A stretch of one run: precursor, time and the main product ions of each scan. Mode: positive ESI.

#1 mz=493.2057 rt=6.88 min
149.0961 3
173.0962 3
191.1068 3
245.1180 3
271.1344 2
299.1293 3
337.1452 3
351.1608 3
355.1560 3
369.1709 2
373.1655 3
383.1526 3
387.1827 3
397.1667 3
415.1790 3
431.2065 4
433.1900 4
449.1801 2
449.2249 4
461.1812 7
475.1896 5
493.2085 100

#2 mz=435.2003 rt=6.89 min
283.1328 55
297.1490 60
311.1637 56
315.1240 45
315.1596 66
325.1427 52
329.1388 57
329.1747 59
339.1594 78
343.1545 74
353.1764 48
357.1339 45
357.1708 95
361.1650 48
371.1867 52
375.1802 68
385.1633 59
389.1992 59
391.1728 54
403.1279 51
403.1760 82
417.1905 100

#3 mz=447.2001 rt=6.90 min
281.1523 42
285.1481 42
295.1322 47
309.1484 64
323.1639 64
327.1594 48
337.1428 46
341.1381 42
341.1742 74
351.1588 67
355.1609 51
355.1857 50
369.1700 97
383.1844 58
385.2014 44
387.1809 87
397.1624 44
401.1952 62
403.1685 61
415.1284 40
415.1759 68
429.1878 100

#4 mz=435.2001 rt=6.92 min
241.1223 42
257.1521 45
271.1311 41
283.1321 59
297.1472 72
311.1625 62
315.1582 55
325.1417 56
329.1743 65
339.1584 71
343.1532 85
357.1689 100
361.1640 42
371.1837 54
375.1811 83
385.1638 46
389.1986 79
391.1697 48
399.1777 52
403.1313 68
403.1739 74
417.1912 86

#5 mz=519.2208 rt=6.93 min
109.0641 4
135.0794 3
161.0952 4
175.1110 3
179.1063 3
189.0897 3
205.0846 3
205.1223 4
215.1050 3
353.1744 3
363.1571 3
441.1923 4
459.2013 4
469.1840 3
473.2202 4
475.1920 4
475.2326 4
483.2028 3
487.1506 3
487.2005 5
501.2122 6
519.2273 100

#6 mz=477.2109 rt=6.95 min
241.1214 36
311.1624 37
321.1476 36
339.1578 53
339.1964 32
343.1549 40
353.1743 54
357.1684 40
367.1579 44
381.1689 55
385.1626 44
395.1659 74
399.1785 51
413.1961 38
415.2112 35
417.1956 46
431.2091 39
433.1744 43
433.2212 34
445.1458 37
445.1896 53
459.2007 100

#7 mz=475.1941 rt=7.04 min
295.1334 2
295.1695 2
297.1492 2
323.1647 3
337.1446 2
337.1803 3
351.1600 3
355.1550 3
355.1920 2
365.1766 2
369.1712 4
369.2081 2
379.1932 2
383.1862 3
397.1649 2
397.2011 3
411.2167 2
431.2056 5
443.1676 5
457.1862 3
457.2305 4
475.1905 100

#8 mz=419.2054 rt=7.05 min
281.1526 48
299.1333 46
299.1612 51
313.1439 58
313.1801 61
323.1643 54
327.1598 90
341.1381 47
341.1751 100
345.1714 50
355.1916 78
359.1489 53
359.1839 88
369.1714 61
373.1619 45
373.2010 73
375.1758 56
383.1861 49
387.1431 77
387.1834 52
401.1520 64
401.1960 95

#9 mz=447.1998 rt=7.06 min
281.1529 4
309.1487 5
323.1646 5
327.1600 4
337.1439 4
341.1745 5
351.1596 5
355.1548 4
355.1927 4
369.1710 8
369.2076 4
373.1663 4
383.1851 4
387.1813 6
397.1617 4
401.1942 5
403.1676 4
403.2122 4
415.1750 5
429.1866 7
429.2394 4
447.2055 100

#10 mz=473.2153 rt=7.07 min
133.1002 38
297.1472 38
321.1487 44
325.1425 43
335.1644 51
349.1797 57
353.1754 50
367.1521 43
367.1909 65
377.1748 46
381.1700 41
381.2079 42
395.1843 73
409.2010 43
411.2151 40
413.1956 72
427.2119 44
429.1803 63
429.2277 47
441.1942 52
455.2021 100
455.2474 47

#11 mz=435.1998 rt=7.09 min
243.1362 35
245.1147 37
269.1162 43
283.1334 44
297.1487 49
311.1641 60
315.1595 50
325.1445 41
329.1781 41
339.1605 57
343.1551 69
357.1707 100
359.1833 51
361.1648 48
371.1865 64
375.1826 78
385.1622 42
389.1977 42
391.1702 51
403.1311 59
403.1739 74
417.1903 94

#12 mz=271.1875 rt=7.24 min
183.1163 1
197.0963 1
197.1323 1
211.0743 1
211.1115 2
211.1479 1
215.1054 1
225.1274 1
225.1631 1
229.1211 1
239.1056 1
243.1000 1
243.1369 2
243.1733 1
251.0499 1
253.1217 1
253.1574 1
271.1880 100

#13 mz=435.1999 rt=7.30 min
269.1544 4
279.1395 4
283.1338 5
297.1493 6
301.1442 5
311.1283 4
311.1649 5
315.1599 5
325.1451 5
329.1394 4
329.1758 5
339.1599 5
343.1552 6
357.1713 10
361.1622 5
371.1844 5
375.1819 7
389.1971 4
391.1694 4
403.1769 9
417.1880 10
435.2052 100

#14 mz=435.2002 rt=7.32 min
255.1385 4
283.1309 4
297.1489 4
301.1429 4
311.1285 5
311.1641 6
315.1591 5
325.1441 7
329.1749 6
339.1596 7
343.1542 6
343.1915 4
357.1705 10
373.2014 4
375.1791 5
385.1604 4
389.2010 4
391.1689 5
403.1349 4
403.1764 8
417.1879 10
435.2051 100

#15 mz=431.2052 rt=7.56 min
293.1521 5
297.1467 4
307.1672 5
311.1268 4
311.1628 6
325.1426 6
325.1794 6
335.1646 5
339.1573 5
353.1738 11
353.2100 4
357.1693 7
367.1894 6
371.1469 6
371.1845 10
385.2008 7
387.1740 6
387.2145 5
399.1382 7
399.1803 7
413.1938 11
431.2111 100

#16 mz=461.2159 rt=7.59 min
217.1225 53
267.1369 42
295.1678 46
323.1635 71
337.1780 54
341.1736 48
351.1573 49
355.1893 46
365.1742 46
369.1675 52
383.1851 82
387.1796 44
397.1999 44
399.2157 42
401.1561 44
415.2121 61
417.1852 67
425.1946 48
429.1514 42
429.1928 84
443.2010 100
443.2454 42

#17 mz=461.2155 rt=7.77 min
309.1495 3
323.1656 4
327.1582 4
337.1815 3
341.1757 5
351.1597 5
351.1968 3
355.1907 5
365.1738 3
365.2118 3
369.1674 5
383.1870 5
383.2231 3
387.2184 3
397.2015 3
401.1933 5
415.2133 4
417.1811 5
429.1523 3
429.1923 6
443.2029 8
461.2222 100

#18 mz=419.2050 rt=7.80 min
203.1054 5
257.1540 5
281.1542 6
295.1686 5
299.1275 5
299.1634 6
309.1478 6
313.1443 5
313.1795 7
323.1642 8
327.1597 7
341.1750 11
345.1693 9
355.1909 8
359.1488 7
359.1862 12
369.1699 6
373.1991 10
375.1760 6
387.1784 11
401.1957 13
419.2104 100

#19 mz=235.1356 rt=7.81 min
175.0746 72
175.1109 77
191.0442 59
207.1162 100
220.1243 66
223.0502 82

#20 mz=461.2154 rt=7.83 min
121.1005 3
159.1161 3
191.1060 3
295.1322 3
323.1648 5
341.1748 4
351.1587 3
355.1901 5
365.1760 4
369.1702 5
383.1848 5
383.2192 4
397.2010 4
399.2166 3
401.1973 6
415.2114 3
417.1877 3
417.2307 4
429.1902 5
443.1994 8
443.2473 4
461.2218 100

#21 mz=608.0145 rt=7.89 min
88.0209 5
116.0526 21
148.0246 20
356.0262 4
417.0457 5
490.0111 53
492.0127 100

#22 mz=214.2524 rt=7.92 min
141.0000 1
214.2521 100

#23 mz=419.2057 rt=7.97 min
253.1212 5
267.1381 5
281.1525 5
295.1692 5
299.1640 6
313.1441 5
313.1795 7
323.1646 8
327.1595 7
327.1949 5
341.1750 9
345.1693 6
355.1893 6
357.2055 4
359.1859 9
369.1681 6
373.2022 8
375.1751 6
387.1802 9
401.1923 13
401.2377 5
419.2095 100

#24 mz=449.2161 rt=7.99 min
181.0861 35
269.1527 47
311.1640 53
325.1782 47
329.1379 36
329.1751 47
339.1558 59
343.1913 52
353.1756 53
357.1704 65
367.1902 38
371.1827 100
373.2003 96
375.1823 35
381.1702 40
385.2030 34
389.1983 65
399.1823 38
405.1897 36
417.1497 36
417.1901 90
431.2028 75

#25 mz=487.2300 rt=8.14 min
145.1009 53
149.0954 50
159.1164 53
161.0954 55
203.1060 51
243.1380 67
321.1475 49
327.1597 53
349.1787 49
363.1953 69
367.1894 62
377.2114 49
381.2073 72
391.1904 69
395.1866 54
409.2002 57
441.2294 54
443.2041 51
451.2527 51
455.1685 69
455.2077 70
469.2151 100

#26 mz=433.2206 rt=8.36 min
119.0844 37
187.1110 100
281.1519 40
295.1680 51
323.1624 49
327.1944 45
337.1790 45
341.1370 39
341.1739 70
355.1901 87
357.1660 35
365.1735 41
369.2057 41
373.1655 45
373.2051 63
383.1834 42
387.2170 48
389.1910 66
397.2007 36
401.1570 42
401.1960 89
415.2101 98

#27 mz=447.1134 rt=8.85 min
432.0882 1
447.1130 100

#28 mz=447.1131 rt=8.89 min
135.0797 1
243.1371 1
309.1866 1
369.2072 1
387.2169 1
415.2128 1
429.2296 1
432.0910 1
447.1132 100

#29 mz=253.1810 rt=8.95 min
141.0542 24
179.1062 7
197.1166 100
253.1795 10

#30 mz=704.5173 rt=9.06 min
71.8917 4
74.0360 3
110.9994 4
124.1529 3
152.0238 4
191.9769 4
212.0382 3
272.1716 4
275.0782 5
323.7857 4
333.2203 3
397.4574 3
407.2217 4
425.8337 6
461.3335 33
475.3496 15
654.5660 4
698.8438 4
704.5140 100

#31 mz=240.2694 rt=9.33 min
58.0647 4
240.2675 100

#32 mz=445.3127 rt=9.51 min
119.0842 2
121.1001 2
133.1001 3
167.8989 1
189.1259 2
201.1267 1
215.1432 2
227.8189 1
229.1228 2
235.2853 1
257.1510 1
259.1675 1
272.7747 1
325.2122 3
335.1582 2
335.1982 1
367.2251 4
369.2027 2
395.2183 2
413.1929 2
427.2498 3
445.3092 100

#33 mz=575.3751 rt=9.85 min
68.0627 3
79.9263 3
89.8991 3
124.1607 3
128.9298 3
178.8719 3
181.2218 4
203.9937 3
225.9392 3
227.0147 3
275.2342 3
292.8780 3
392.7899 4
447.2892 12
484.9089 4
575.3771 100

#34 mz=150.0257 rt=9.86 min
122.0315 3
150.0265 100

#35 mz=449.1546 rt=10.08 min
133.0642 100
383.0962 14
403.1217 24
421.1326 90
426.1379 29
444.1490 22
449.1489 5

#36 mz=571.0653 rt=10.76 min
196.9955 19
198.9934 17
232.1242 11
237.0904 9
264.1499 17
273.0267 21
275.0244 19
277.1217 10
321.1627 33
322.1348 25
335.1786 54
350.2020 78
352.1450 14
353.1526 23
354.1603 18
409.2151 62
433.0787 100
435.0768 96
461.1461 20
463.1443 21
489.1413 29
491.1392 30

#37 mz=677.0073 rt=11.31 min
163.1114 21
196.9955 86
198.9934 41
291.1739 26
343.0310 45
355.0681 19
370.0927 40
372.0892 19
383.0661 24
427.1037 23
441.1194 41
443.1218 20
456.1436 34
458.0911 18
459.0931 43
461.0933 22
515.1556 62
517.1548 33
539.0184 50
541.0175 100
569.0865 36
597.0790 21

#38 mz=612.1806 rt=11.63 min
91.0568 43
114.0728 13
149.0443 10
167.0548 28
221.0838 11
239.0941 60
240.0947 20
241.0911 26
285.0082 21
286.0086 10
287.0092 15
299.0607 40
300.0613 17
301.0584 32
303.0190 13
305.0180 10
355.0687 62
356.0694 40
357.0667 100
373.0785 12
375.0773 21
420.9919 19

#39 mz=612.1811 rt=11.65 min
91.0569 42
114.0729 13
149.0444 10
167.0548 28
221.0835 10
239.0943 55
240.0950 17
241.0914 27
285.0086 20
287.0091 15
299.0608 36
300.0612 17
301.0584 33
303.0195 13
305.0181 11
355.0688 61
356.0695 39
357.0669 100
373.0787 12
375.0778 20
417.0344 9
420.9922 20

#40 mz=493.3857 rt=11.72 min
101.0618 3
143.1800 3
146.1514 3
170.9721 3
210.1853 5
224.8927 3
411.6585 3
411.7038 4
433.3643 20
493.3888 100

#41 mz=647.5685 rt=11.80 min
67.9520 1
73.8767 1
87.1236 1
107.8784 1
161.9557 1
180.8612 1
275.8998 1
519.3641 3
527.3942 2
555.4838 1
560.9293 1
647.5665 100

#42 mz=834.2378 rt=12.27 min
91.0569 23
149.0443 16
167.0550 61
221.0837 16
225.0423 27
239.0943 84
240.0952 27
241.0913 20
285.0087 23
299.0607 100
300.0615 35
301.0582 43
303.0211 13
346.9728 12
355.0689 84
356.0690 43
357.0669 57
359.0270 50
360.0273 23
361.0259 33
373.0788 17
417.0347 12

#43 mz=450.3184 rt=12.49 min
358.3076 20
360.3228 100
404.3131 8
450.3183 99

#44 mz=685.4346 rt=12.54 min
670.4034 1
685.4337 100

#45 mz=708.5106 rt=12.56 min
439.2036 9
495.2645 100
551.3267 90
607.3887 26

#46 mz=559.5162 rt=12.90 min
385.1797 1
559.5151 100

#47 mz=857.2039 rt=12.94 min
54.9498 1
162.0708 2
236.1560 1
456.8588 1
569.7128 1
667.4844 1
680.7303 2
715.5327 1
857.2023 100

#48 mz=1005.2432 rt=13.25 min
60.9426 3
104.9009 3
119.0910 3
285.1677 4
312.1374 3
405.6601 3
409.1725 4
554.3097 3
661.8436 3
863.4030 3
899.3121 3
1005.2384 100

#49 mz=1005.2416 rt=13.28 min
54.8907 2
62.0372 2
92.1092 2
100.0576 2
122.8629 2
139.9142 2
149.1962 2
220.0169 2
223.8336 2
225.0997 2
326.9944 2
344.9379 2
450.8177 2
456.0628 3
613.6558 3
875.6496 2
912.9898 2
1005.2400 100

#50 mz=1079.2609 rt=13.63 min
77.0269 5
104.0886 4
108.1247 4
117.8997 4
121.9583 4
133.8674 4
145.0798 4
202.8231 4
218.7602 5
273.0752 5
284.7943 5
315.6846 5
327.0797 4
394.0711 5
414.7673 5
658.8086 5
829.7490 4
919.5950 4
1079.2571 100

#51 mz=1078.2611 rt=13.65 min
52.0606 5
61.0831 4
181.7942 5
191.8441 4
259.2459 5
400.1948 6
473.2540 5
663.2027 6
725.2661 5
948.9211 4
1069.7537 5
1078.2607 100

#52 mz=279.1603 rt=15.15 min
52.0800 10
60.9797 10
63.9277 10
70.9408 11
79.9692 10
82.9307 19
100.1097 12
125.8777 12
133.0997 11
149.0228 100
194.8237 12
219.1003 18
279.1588 27

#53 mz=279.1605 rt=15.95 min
60.0640 14
61.8930 15
122.8490 16
127.1202 16
149.0229 100
167.0340 58
176.8650 15
191.1063 15
195.8736 16
204.0723 19
205.1216 30
215.9760 15
219.1003 32
232.1520 18
233.1174 31
233.1519 26
261.1126 46
279.1604 32

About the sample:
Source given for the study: environmental samples
Acquired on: Q Exactive
Study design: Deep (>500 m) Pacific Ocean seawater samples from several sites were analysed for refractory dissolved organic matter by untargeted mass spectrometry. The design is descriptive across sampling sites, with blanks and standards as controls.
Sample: material: deep seawater dissolved organic matter; setting: Eastern Tropical North Pacific, deep water (>500 m)
Dataset: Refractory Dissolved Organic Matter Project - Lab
